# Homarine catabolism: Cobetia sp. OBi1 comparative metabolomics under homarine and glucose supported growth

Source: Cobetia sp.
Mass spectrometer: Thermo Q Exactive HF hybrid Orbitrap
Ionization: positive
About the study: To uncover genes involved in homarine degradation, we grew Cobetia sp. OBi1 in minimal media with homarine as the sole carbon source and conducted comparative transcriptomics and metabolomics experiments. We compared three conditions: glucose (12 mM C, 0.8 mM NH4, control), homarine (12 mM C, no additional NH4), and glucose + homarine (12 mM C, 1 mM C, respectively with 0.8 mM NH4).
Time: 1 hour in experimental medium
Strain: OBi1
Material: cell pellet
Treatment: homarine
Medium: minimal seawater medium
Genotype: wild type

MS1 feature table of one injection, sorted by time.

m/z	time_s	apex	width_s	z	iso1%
411.989	309	5.7e4	28	-	-
492.324	309	4.0e4	7	-	-
246.243	309	3.9e4	164	-	-
313.996	311	4.5e4	25	-	-
82.053	311	2.6e4	208	-	-
278.095	313	8.4e4	8	-	-
60.058	315	5.2e4	7	-	-
124.087	316	8.0e4	34	-	-
97.048	316	4.8e4	8	-	-
98.090	320	8.5e4	9	-	-
106.065	322	7.4e4	5	-	-
95.024	325	7.9e4	5	-	-
216.085	358	8.9e4	12	-	-
90.092	362	7.8e4	190	-	-
60.058	362	5.8e4	8	-	-
116.047	363	6.2e4	7	-	-
106.053	366	6.5e4	32	-	-
195.027	366	4.5e4	8	-	-
391.284	366	4.2e4	10	-	-
66.035	367	2.7e4	16	-	-
109.076	369	2.8e4	90	-	-
111.064	370	4.4e4	42	-	-
492.324	370	3.2e4	75	-	-
89.035	370	2.5e4	14	-	-
369.135	370	2.4e4	21	-	-
315.301	370	2.1e4	24	-	-
680.480	371	2.8e4	7	-	-
400.992	372	4.2e4	15	-	-
384.978	372	3.8e4	30	-	-
357.967	372	3.3e4	33	-	-
241.155	372	3.2e4	157	-	-
123.055	372	1.4e4	10	-	-
88.096	372	1.2e4	6	-	-
273.089	373	5.4e4	23	-	-
141.047	373	3.8e4	12	-	-
251.991	373	2.7e4	24	-	-
240.142	373	2.7e4	25	-	-
133.064	373	2.6e4	32	-	-
202.180	373	2.3e4	33	-	-
122.071	373	2.2e4	7	-	-
358.201	373	2.1e4	49	-	-
93.022	373	1.7e4	36	-	-
383.400	374	3.3e4	88	-	-
162.009	374	5.9e4	80	-	-
313.996	374	5.1e4	78	-	-
343.295	374	3.1e4	20	-	-
460.269	374	2.5e4	20	-	-
397.974	375	3.7e4	16	-	-
324.077	375	3.6e4	49	-	-
275.277	375	2.8e4	42	-	-
329.280	375	2.8e4	24	-	-
116.127	375	2.4e4	83	-	-
403.025	375	2.0e4	17	-	-
111.081	375	1.2e4	7	-	-
411.989	376	8.1e4	55	-	-
398.994	376	6.9e4	46	-	-
184.181	376	6.0e4	151	-	-
708.511	376	2.9e4	58	-	-
256.165	376	2.3e4	16	-	-
339.920	376	1.7e4	32	-	-
104.037	376	1.2e4	11	-	-
413.987	377	3.8e4	42	-	-
273.253	377	1.8e4	38	-	-
258.279	377	1.6e4	14	-	-
138.474	378	1.9e4	9	-	-
97.065	378	1.8e4	151	-	-
154.050	379	2.2e4	5	-	-
227.032	379	2.0e4	18	-	-
268.154	379	2.0e4	62	-	-
87.056	380	3.2e4	197	-	-
138.099	380	1.9e4	29	-	-
113.079	380	1.7e4	9	-	-
436.342	380	1.6e4	4	-	-
97.048	381	1.1e4	10	-	-
146.081	382	1.9e4	6	-	-
368.098	382	1.9e4	20	-	-
94.053	382	1.6e4	100	-	-
114.105	382	1.1e4	7	-	-
73.077	383	5.2e4	32	-	-
151.012	383	4.6e4	75	-	-
123.080	383	1.4e4	6	-	-
220.170	383	1.2e4	14	-	-
288.253	383	1.0e4	10	-	-
78.035	384	4.6e4	16	-	-
138.175	384	4.2e4	16	-	-
112.095	384	2.9e4	67	-	-
370.963	384	2.1e4	28	-	-
144.139	384	2.0e4	16	-	-
297.131	384	1.8e4	12	-	-
262.238	384	1.6e4	9	-	-
237.947	384	1.2e4	7	-	-
111.081	384	1.1e4	11	-	-
204.044	385	5.5e4	44	-	-
79.042	385	3.1e4	14	-	-
145.979	385	1.9e4	25	-	-
354.939	385	1.6e4	6	-	-
128.082	385	1.2e4	7	-	-
145.985	386	8.1e4	88	-	-
200.054	386	3.8e4	12	-	-
82.053	386	2.7e4	21	-	-
154.072	386	2.3e4	18	-	-
188.958	386	2.1e4	59	-	-
178.072	386	1.8e4	17	-	-
186.197	386	1.6e4	23	-	-
158.137	386	1.6e4	13	-	-
382.130	386	1.5e4	12	-	-
430.036	386	1.4e4	10	-	-
198.099	387	5.3e4	28	-	-
110.035	387	4.5e4	25	-	-
181.010	387	2.2e4	20	-	-
709.515	387	1.9e4	39	-	-
190.957	387	1.8e4	48	-	-
75.094	387	1.5e4	14	-	-
357.099	387	1.4e4	8	-	-
71.050	387	1.4e4	28	-	-
445.165	387	1.2e4	10	-	-
112.112	387	1.1e4	25	-	-
442.869	387	1.1e4	13	-	-
120.091	387	1.0e4	14	-	-
224.114	388	6.0e4	27	-	-
225.146	388	2.1e4	14	-	-
354.099	389	7.5e4	135	-	-
60.058	389	3.5e4	9	-	-
140.107	389	2.2e4	34	-	-
143.084	389	1.9e4	19	-	-
82.066	389	1.2e4	6	-	-
303.166	389	1.2e4	15	-	-
175.002	390	7.0e4	20	-	-
210.135	390	5.5e4	25	-	-
295.066	390	4.6e4	19	-	-
132.121	390	3.1e4	28	-	-
420.332	390	2.7e4	27	-	-
138.139	390	2.5e4	18	-	-
119.036	390	2.0e4	22	-	-
191.111	390	1.1e4	8	-	-
81.053	390	8.8e3	6	-	-
272.970	391	4.9e4	80	-	-
195.099	391	4.4e4	24	-	-
93.041	391	3.1e4	35	-	-
138.010	391	2.1e4	18	-	-
158.154	391	2.0e4	16	-	-
226.211	391	1.5e4	51	-	-
340.268	391	1.4e4	7	-	-
291.272	391	1.4e4	18	-	-
132.965	391	1.2e4	36	-	-
123.080	391	1.2e4	19	-	-
125.071	392	8.5e4	189	-	-
147.055	392	3.8e4	153	-	-
247.166	392	3.0e4	47	-	-
312.040	392	2.5e4	62	-	-
151.096	392	1.2e4	7	-	-
230.248	393	6.0e4	71	-	-
137.936	393	2.8e4	25	-	-
115.042	393	2.6e4	8	-	-
142.123	393	2.0e4	74	-	-
94.040	393	1.8e4	24	-	-
148.112	393	1.5e4	9	-	-
181.014	394	1.6e4	18	-	-
447.347	394	1.1e4	10	-	-
227.035	394	2.0e4	8	-	-
183.101	394	2.0e4	29	-	-
140.055	394	1.9e4	14	-	-
403.025	394	1.4e4	15	-	-
244.191	394	1.2e4	8	-	-
172.977	395	2.2e4	46	-	-
423.183	395	1.9e4	32	-	-
95.063	395	1.4e4	10	-	-
123.081	395	1.3e4	19	-	-
148.096	396	2.1e4	24	-	-
207.124	396	1.5e4	23	-	-
116.144	396	1.5e4	44	-	-
120.081	396	1.3e4	19	-	-
388.212	396	1.1e4	24	-	-
208.181	396	1.1e4	19	-	-
136.076	396	1.0e4	44	-	-
394.353	396	1.0e4	22	-	-
73.077	397	5.7e4	42	-	-
159.149	397	5.5e4	88	-	-
297.049	397	4.1e4	90	-	-
135.077	397	3.6e4	142	-	-
103.956	397	3.3e4	88	-	-
202.217	397	1.5e4	15	-	-
220.133	397	1.5e4	56	-	-
154.086	397	1.5e4	14	-	-
357.098	397	1.3e4	33	-	-
436.343	397	1.3e4	49	-	-
160.133	397	1.3e4	29	-	-
144.081	397	1.3e4	12	-	-
138.013	397	1.2e4	9	-	-
354.939	397	1.1e4	8	-	-
73.065	397	1.0e4	8	-	-
89.073	397	1.0e4	8	-	-
158.165	398	4.4e4	75	-	-
364.137	398	3.8e4	12	-	-
288.290	398	2.2e4	61	-	-
156.102	398	1.6e4	44	-	-
285.200	398	1.6e4	35	-	-
286.213	398	1.3e4	15	-	-
262.238	398	1.3e4	86	-	-
198.113	398	1.1e4	12	-	-
